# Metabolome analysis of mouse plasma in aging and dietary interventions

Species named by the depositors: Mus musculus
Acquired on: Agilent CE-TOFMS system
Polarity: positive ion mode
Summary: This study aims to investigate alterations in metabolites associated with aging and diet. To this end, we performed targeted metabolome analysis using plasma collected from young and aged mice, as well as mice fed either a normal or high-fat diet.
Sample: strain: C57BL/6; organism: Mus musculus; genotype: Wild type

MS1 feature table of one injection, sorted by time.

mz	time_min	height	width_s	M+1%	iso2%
68.022	21.90	3.8e3	11	-	-
67.025	21.91	3.3e3	4	-	-
66.705	21.97	3.8e3	8	-	-
83.149	21.97	3.0e3	5	-	-
67.323	21.97	2.5e3	4	-	-
297.239	21.98	2.7e3	7	-	-
66.160	21.99	1.2e4	5	-	-
425.213	21.99	6.2e3	13	33	-
67.021	21.99	3.2e3	5	-	-
97.171	22.01	8.9e3	316	-	-
134.997	22.01	7.3e3	16	-	-
162.990	22.01	5.3e3	27	-	-
84.962	22.01	3.6e3	45	-	-
87.080	22.01	2.7e3	73	-	-
267.228	22.08	2.4e3	3	-	-
68.020	22.09	4.2e3	9	-	-
165.014	22.11	2.4e3	30	-	-
425.219	22.12	7.2e3	32	-	-
97.211	22.12	3.4e3	4	-	-
385.291	22.14	2.7e3	29	-	-
66.024	22.15	8.7e3	5	-	-
116.986	22.15	4.8e3	8	-	-
117.010	22.15	3.1e3	6	-	-
65.925	22.16	9.7e3	5	-	-
311.260	22.17	4.0e3	5	-	-
162.995	22.17	3.2e3	9	-	-
165.005	22.19	2.7e3	7	-	-
66.230	22.20	8.3e3	15	-	-
135.002	22.20	5.9e3	4	-	-
182.033	22.20	3.0e3	6	-	-
66.653	22.21	4.2e3	6	-	-
66.249	22.22	7.5e3	7	-	-
66.418	22.22	5.7e3	5	-	-
311.254	22.26	4.7e3	121	-	-
66.314	22.27	6.6e3	5	-	-
66.559	22.27	4.7e3	6	-	-
67.025	22.28	3.2e3	6	-	-
117.010	22.28	3.0e3	9	-	-
134.997	22.29	5.1e3	5	-	-
116.986	22.29	4.7e3	10	-	-
107.072	22.29	3.7e3	90	-	-
83.149	22.34	3.0e3	12	-	-
65.696	22.35	1.5e4	5	-	-
66.267	22.35	7.3e3	11	-	-
65.830	22.36	1.2e4	6	-	-
97.202	22.36	3.8e3	5	-	-
183.211	22.39	2.7e3	19	-	-
51.106	22.39	2.6e3	65	-	-
297.245	22.39	2.5e3	15	-	-
65.996	22.40	8.4e3	4	-	-
66.347	22.42	6.2e3	7	-	-
83.149	22.42	2.8e3	5	-	-
64.978	22.42	2.6e3	11	-	-
65.850	22.44	1.1e4	4	-	-
66.695	22.45	4.0e3	5	-	-
66.474	22.48	5.2e3	7	-	-
182.038	22.48	2.9e3	13	-	-
297.239	22.48	2.7e3	9	-	-
167.019	22.49	2.2e4	51	-	-
65.621	22.49	1.8e4	5	-	-
116.986	22.49	4.8e3	5	-	-
369.301	22.49	4.3e3	51	-	-
87.081	22.50	2.5e3	35	-	-
385.291	22.52	2.6e3	10	-	-
182.033	22.54	3.4e3	10	-	-
66.178	22.55	1.2e4	5	-	-
68.021	22.55	4.0e3	11	-	-
162.990	22.57	4.6e3	20	-	-
83.149	22.58	2.8e3	7	-	-
116.997	22.59	5.6e3	13	-	-
74.136	22.60	2.7e3	8	-	-
66.160	22.61	1.2e4	6	-	-
135.002	22.61	5.6e3	27	-	-
182.038	22.61	2.7e3	6	-	-
66.625	22.64	4.4e3	4	-	-
117.010	22.65	2.9e3	7	-	-
68.076	22.65	2.6e3	5	-	-
66.024	22.67	8.3e3	3	-	-
66.653	22.67	4.4e3	6	-	-
68.016	22.67	4.1e3	7	-	-
355.281	22.68	6.2e3	272	-	-
116.986	22.70	5.3e3	22	-	-
413.323	22.70	3.5e3	143	-	-
66.681	22.71	4.1e3	3	-	-
67.218	22.74	2.9e3	5	-	-
66.822	22.75	3.5e3	5	-	-
66.455	22.76	5.3e3	7	-	-
311.254	22.76	4.6e3	133	-	-
83.149	22.77	2.8e3	6	-	-
66.775	22.80	3.8e3	5	-	-
182.038	22.82	2.7e3	4	-	-
66.277	22.84	7.2e3	6	-	-
66.879	22.85	3.4e3	7	-	-
68.021	22.86	3.9e3	10	-	-
66.855	22.87	3.4e3	3	-	-
385.291	22.88	2.8e3	32	-	-
135.002	22.90	5.6e3	17	-	-
162.990	22.90	4.1e3	8	-	-
68.067	22.90	2.7e3	5	-	-
297.239	22.90	2.6e3	29	-	-
162.995	22.92	3.3e3	6	-	-
74.135	22.92	2.6e3	7	-	-
66.028	22.95	8.7e3	7	-	-
65.939	22.98	9.4e3	9	-	-
64.979	22.99	2.5e3	7	-	-
182.033	23.02	2.8e3	9	-	-
67.025	23.05	3.3e3	15	-	-
153.007	23.08	9.2e3	6	-	-
66.028	23.08	8.3e3	7	-	-
162.991	23.08	5.5e3	11	-	-
64.975	23.08	2.5e3	5	-	-
219.054	23.09	7.2e3	11	-	-
83.149	23.09	2.9e3	7	-	-
66.540	23.11	5.0e3	5	-	-
67.261	23.11	2.6e3	5	-	-
66.253	23.12	7.6e3	7	-	-
67.275	23.12	2.5e3	7	-	-
65.991	23.14	8.7e3	5	-	-
425.219	23.14	6.8e3	63	-	-
66.296	23.14	6.8e3	5	-	-
66.314	23.14	6.7e3	7	-	-
116.986	23.14	5.2e3	14	-	-
67.167	23.17	3.2e3	7	-	-
66.230	23.18	8.4e3	8	-	-
66.483	23.18	5.0e3	6	-	-
135.002	23.19	4.8e3	13	-	-
66.446	23.21	5.6e3	4	-	-
66.841	23.21	3.6e3	7	-	-
67.408	23.21	2.5e3	9	-	-
68.021	23.24	3.9e3	21	-	-
65.621	23.29	1.9e4	5	-	-
83.149	23.31	2.7e3	10	-	-
61.041	23.31	2.6e3	178	-	-
116.997	23.38	5.2e3	10	-	-
135.002	23.38	5.1e3	9	-	-
385.291	23.38	2.8e3	23	-	-
67.275	23.38	2.6e3	7	-	-
84.962	23.39	3.8e3	8	-	-
67.026	23.39	3.1e3	5	-	-
179.026	23.39	2.9e3	277	-	-
425.213	23.40	6.2e3	4	-	-
66.813	23.41	3.5e3	5	-	-
182.038	23.42	3.3e3	18	-	-
425.219	23.44	6.5e3	10	-	-
66.159	23.46	1.3e4	7	-	-
66.206	23.46	9.1e3	3	-	-
83.149	23.46	3.2e3	8	-	-
67.233	23.47	2.8e3	5	-	-
66.230	23.48	7.8e3	5	-	-
66.695	23.48	4.1e3	5	-	-
197.229	23.48	2.5e3	124	-	-
66.479	23.50	5.1e3	4	-	-
67.166	23.51	3.2e3	7	-	-
116.996	23.54	5.7e3	3	-	-
68.021	23.54	4.4e3	26	-	-
297.245	23.55	2.7e3	28	-	-
97.171	23.56	8.6e3	296	-	-
297.238	23.56	2.6e3	9	-	-
66.757	23.62	3.9e3	7	-	-
65.785	23.64	1.2e4	5	-	-
65.991	23.64	8.7e3	5	-	-
66.690	23.65	4.0e3	9	-	-
116.986	23.66	4.6e3	9	-	-
117.010	23.66	2.9e3	9	-	-
65.864	23.69	1.0e4	5	-	-
67.002	23.69	2.9e3	5	-	-
97.211	23.69	2.6e3	9	-	-
84.073	23.69	2.5e3	9	-	-
66.277	23.70	7.2e3	8	-	-
162.995	23.71	4.2e3	13	-	-
66.775	23.71	3.8e3	5	-	-
68.067	23.71	2.8e3	6	-	-
67.252	23.74	2.7e3	7	-	-
425.219	23.75	6.7e3	30	-	-
68.017	23.75	4.0e3	5	-	-
51.106	23.75	2.5e3	56	-	-
182.038	23.77	3.1e3	8	-	-
67.016	23.78	3.0e3	5	-	-
83.149	23.79	3.0e3	26	-	-
297.245	23.81	2.6e3	17	-	-
135.002	23.84	5.6e3	12	-	-
66.521	23.84	5.1e3	6	-	-
162.990	23.85	4.7e3	25	-	-
67.351	23.85	2.5e3	5	-	-
182.033	23.86	3.1e3	7	-	-
65.995	23.88	8.8e3	5	-	-
67.370	23.90	2.6e3	7	-	-
66.371	23.96	6.0e3	5	-	-
116.986	23.97	4.1e3	7	-	-
97.215	23.98	3.6e3	6	-	-
182.038	23.98	2.8e3	9	-	-
74.135	23.98	2.7e3	10	-	-
65.991	24.02	8.8e3	6	-	-
66.230	24.02	7.8e3	5	-	-
116.996	24.02	6.7e3	3	-	-
151.090	24.02	3.9e3	16	-	-
67.209	24.02	3.0e3	7	-	-
162.995	24.05	4.4e3	17	-	-
84.962	24.06	3.0e3	75	-	-
111.991	24.06	2.6e3	10	-	-
